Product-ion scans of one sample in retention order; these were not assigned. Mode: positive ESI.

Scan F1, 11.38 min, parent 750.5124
95.0899:3
137.1329:3
148.9990:100
167.0096:3
465.2398:10
467.2589:7
468.2552:3
469.2691:7
577.5209:8
599.5070:3
601.5206:32
602.5200:14
621.4836:5
623.5014:75
624.5046:28
625.5013:5
627.5339:5
641.5097:5
746.4745:5
747.4890:33
748.4891:12
750.5131:38

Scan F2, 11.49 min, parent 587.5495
585.4501:100
587.5494:85

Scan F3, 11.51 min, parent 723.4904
81.0731:3
109.1047:4
120.9664:3
148.9982:100
149.1299:3
149.9989:3
167.0100:5
239.2403:4
443.2567:5
467.2547:10
468.2585:3
575.5053:28
576.5059:12
577.5165:6
595.4733:3
597.4852:55
598.4854:17
599.4973:6
601.5106:10
602.5216:6
603.5272:5
615.4952:5
623.5091:4
624.4946:3
625.5164:5
720.4514:3
721.4640:3
723.4916:64

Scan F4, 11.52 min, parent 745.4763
148.9985:39
170.9801:5
195.0038:13
263.2407:2
301.2114:6
302.2156:3
325.2137:6
443.2563:4
461.2054:2
465.2370:7
467.2529:9
471.2887:2
489.2387:11
551.5107:3
601.5205:16
602.5236:3
621.4683:3
623.4993:27
624.5066:8
641.4970:3
742.0176:3
743.4621:5
745.4750:100

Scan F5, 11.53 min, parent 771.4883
148.9994:12
170.9800:7
195.0038:28
323.1963:4
327.2292:4
329.2408:5
465.2371:8
466.2443:3
467.2578:3
469.2614:4
471.2892:4
487.2197:5
489.2373:7
491.2523:4
493.2639:3
577.5252:5
599.4968:3
627.5385:3
649.5153:10
768.4764:4
769.4799:12
771.4913:100

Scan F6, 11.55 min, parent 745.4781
121.1024:2
148.9988:42
170.9800:3
195.0041:13
301.2105:5
325.2133:6
443.2527:4
465.2389:9
466.2402:2
467.2528:9
468.2548:4
471.2933:3
489.2356:11
601.5177:19
602.5213:5
621.4825:3
623.5016:31
624.5016:8
641.5204:3
743.4276:2
743.4608:4
745.4752:100

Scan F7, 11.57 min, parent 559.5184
557.5062:23
559.5187:100

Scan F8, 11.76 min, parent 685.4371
148.9972:2
685.4357:100

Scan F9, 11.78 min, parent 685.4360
685.4355:100

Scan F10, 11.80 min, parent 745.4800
85.1047:3
148.9979:68
170.9806:4
195.0053:18
301.2121:3
325.2123:6
443.2530:5
465.2386:8
467.2545:12
468.2567:6
469.2681:4
471.2875:3
489.2307:11
490.2343:3
551.4905:4
599.5036:13
600.5040:4
601.5206:21
602.5231:7
607.3924:3
621.4833:17
622.4859:8
623.5007:44
624.5026:13
685.4272:6
686.4368:3
743.4639:16
745.4764:100

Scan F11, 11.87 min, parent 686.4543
148.9970:7
537.4859:5
559.4670:6
686.4521:100

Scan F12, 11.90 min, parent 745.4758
148.9988:59
170.9762:3
195.0030:7
263.2411:5
264.2402:2
301.2158:3
302.2178:3
325.2110:4
443.2559:3
461.2091:2
463.2264:2
465.2375:10
467.2540:12
468.2561:2
489.2333:8
490.2402:3
551.5037:3
599.5059:11
600.5076:5
601.5200:13
602.5270:4
621.4865:31
622.4933:9
623.5014:29
624.5028:6
641.5162:2
743.4742:4
745.4764:100

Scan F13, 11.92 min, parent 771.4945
148.9921:2
170.9804:7
195.0045:16
198.9725:2
211.0118:2
323.2003:3
325.2160:11
326.2170:2
327.2145:1
329.2427:4
461.2018:2
465.2422:5
466.2430:2
467.2538:9
468.2593:3
469.2746:3
471.2880:3
487.2197:6
489.2404:9
490.2404:3
491.2492:2
493.2659:3
577.5147:3
649.5139:2
768.4741:2
769.4756:71
771.4911:100

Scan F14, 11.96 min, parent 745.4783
95.0894:2
148.9982:53
170.9813:9
195.0048:10
263.2353:2
301.2154:6
325.2117:6
433.2139:2
443.2549:5
461.2035:2
465.2394:11
467.2519:12
468.2579:2
469.2608:2
489.2362:9
490.2443:3
551.5037:3
599.5024:13
600.5074:6
601.5212:12
602.5242:5
621.4861:28
622.4922:9
623.5022:24
624.4957:6
641.5105:3
743.4640:9
745.4752:100

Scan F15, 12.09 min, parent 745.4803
148.9983:50
149.9977:3
167.0094:3
170.9796:8
195.0053:10
301.2141:10
325.2102:6
443.2522:3
461.2127:2
465.2390:7
466.2361:2
467.2543:22
468.2561:3
469.2688:3
489.2336:10
490.2429:3
599.5069:11
600.5087:6
601.5187:11
602.5239:3
621.4879:28
622.4913:10
623.4986:19
624.5132:7
639.5042:3
743.4564:10
745.4756:100

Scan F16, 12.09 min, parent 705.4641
576.5067:8
641.5141:20
690.4617:16
705.4600:100

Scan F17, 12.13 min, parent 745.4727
83.0861:2
148.9989:55
167.0087:3
170.9816:4
195.0049:10
301.2145:8
302.2165:4
325.2166:5
443.2533:4
465.2393:8
466.2414:3
467.2528:14
468.2559:2
489.2344:8
599.5021:9
600.5074:6
601.5236:11
602.5267:4
621.4866:28
622.4894:12
623.5008:23
624.5022:4
641.5154:2
743.4638:11
745.4753:100

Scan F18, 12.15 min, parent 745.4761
148.9987:58
167.0090:2
170.9793:6
195.0028:15
263.2421:2
301.2140:10
325.2107:6
443.2581:2
461.2038:3
465.2366:9
466.2408:2
467.2562:19
468.2620:3
469.2688:3
485.2683:2
489.2355:10
551.4971:2
599.5026:11
600.5084:3
601.5164:14
602.5245:3
621.4841:30
622.4951:11
623.5024:20
624.5070:5
639.4849:2
743.4615:9
745.4740:100

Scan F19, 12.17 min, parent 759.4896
149.0003:2
170.9807:6
184.0777:2
315.2295:9
316.2327:2
325.2126:5
326.2150:1
337.1732:2
457.2704:3
458.2719:1
467.2573:6
479.2495:3
489.2380:7
490.2379:2
491.2537:1
615.5338:3
637.5176:3
759.4910:100

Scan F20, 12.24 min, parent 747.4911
123.1202:3
148.9989:60
167.0081:3
170.9814:4
195.0035:10
301.2130:8
325.2102:4
443.2587:4
465.2373:13
466.2416:4
467.2500:11
468.2584:5
469.2716:4
489.2396:10
491.2440:3
599.5051:13
600.5165:3
601.5217:11
602.5233:4
603.5314:6
621.4853:23
622.4875:10
623.4997:18
624.5017:5
625.5175:9
744.4677:7
745.4746:100
747.4921:88

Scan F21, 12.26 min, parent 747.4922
148.9990:64
170.9804:6
195.0033:10
301.2108:14
325.2097:3
327.2332:4
443.2487:6
465.2336:6
467.2527:9
468.2557:3
469.2678:7
489.2382:4
491.2517:4
551.5038:4
599.4954:5
600.5070:3
601.5192:8
602.5203:3
603.5358:5
621.4871:15
622.4973:8
623.4994:14
624.5050:6
625.5168:7
676.6014:3
744.4582:5
745.4755:83
747.4906:100

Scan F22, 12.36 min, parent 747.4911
148.9989:20
170.9810:6
195.0034:5
301.2134:9
302.2136:2
327.2291:4
443.2565:3
465.2356:5
466.2411:2
467.2533:3
469.2689:10
470.2757:2
491.2530:8
492.2570:3
599.5027:2
600.5097:1
601.5195:2
603.5353:4
604.5374:2
621.4852:7
622.4946:2
623.4995:3
624.5011:2
625.5153:7
626.5189:2
744.4717:2
745.4747:17
747.4900:100

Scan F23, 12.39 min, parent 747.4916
148.9984:15
170.9813:4
195.0030:3
301.2154:8
302.2170:2
327.2278:4
328.2301:1
443.2548:5
444.2569:1
465.2334:5
467.2562:2
469.2729:9
489.2415:1
491.2500:9
492.2578:3
599.5021:2
601.5191:2
603.5361:4
604.5383:1
621.4860:4
622.4932:2
623.5043:2
624.5056:2
625.5204:6
626.5320:1
744.4617:2
745.4745:12
747.4906:100

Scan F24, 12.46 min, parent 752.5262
148.9984:100
150.0025:5
167.0080:4
265.2515:6
302.2177:4
466.2360:4
469.2749:13
470.2761:6
487.2738:3
601.5175:4
602.5235:5
603.5326:25
604.5396:14
623.5020:14
624.5069:8
625.5161:52
626.5189:19
627.5162:6
643.5338:3
748.4995:13
749.4965:54
750.5066:18
752.5255:33

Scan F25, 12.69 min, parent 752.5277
109.1033:4
121.1011:3
148.9988:100
170.9789:6
265.2556:5
469.2697:18
470.2800:3
601.5220:7
602.5253:3
603.5352:30
604.5302:10
605.5512:3
623.5070:12
624.5005:6
625.5172:46
626.5189:18
627.5252:5
748.4951:14
749.4987:47
750.5046:14
752.5267:28

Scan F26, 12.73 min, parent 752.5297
148.9987:100
247.2424:4
469.2720:15
470.2669:6
601.5154:6
603.5318:25
604.5340:11
605.5413:4
617.5125:6
623.4975:11
624.5023:4
625.5143:56
626.5214:14
627.5244:6
643.5327:5
748.4960:11
749.4971:51
750.5073:10
752.5266:38

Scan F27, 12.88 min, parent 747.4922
148.9989:8
170.9818:5
195.0056:2
211.0112:1
301.2124:6
302.2144:2
327.2276:5
328.2340:1
409.2096:1
443.2562:4
444.2607:1
465.2372:5
466.2455:1
467.2537:1
469.2704:7
470.2744:2
491.2502:6
492.2556:2
601.5145:1
603.5370:2
621.4871:1
623.5010:1
625.5190:3
626.5239:1
744.4703:2
745.1632:1
745.4773:8
747.4912:100

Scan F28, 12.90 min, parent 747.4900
148.9984:8
170.9811:6
195.0045:2
211.0136:1
301.2129:7
302.2157:1
327.2287:4
328.2307:1
443.2538:4
444.2618:1
465.2361:4
467.2506:1
469.2704:7
470.2761:2
491.2510:9
492.2584:2
599.5049:1
603.5341:2
621.4874:2
623.4962:1
625.5184:3
626.5188:1
744.1605:1
744.4637:2
744.8169:1
745.1775:1
745.4778:8
747.4905:100

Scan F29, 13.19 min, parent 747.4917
148.9987:26
167.0079:3
170.9809:8
184.0745:35
195.0046:73
196.0095:3
226.9531:4
239.2403:5
301.2139:5
313.2745:4
443.2562:6
465.2361:8
469.2691:9
470.2701:3
489.2539:4
491.2498:5
551.5027:18
552.5145:8
573.4821:6
574.4827:5
577.5211:28
578.5251:12
601.5204:4
603.5367:13
623.4847:3
625.5117:8
745.4929:31
747.4937:100

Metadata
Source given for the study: food metagenome
Acquired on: maXis
Sample: method: C18 reverse phase UHPLC, ESI positive, Bruker maXis impact HD; material: Persimmon_raw; setting: solid material, frozen; extract: ethanol-water (19:1); food category: food_source_plant
Data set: GFOP - Food - Beverage - Data set 1
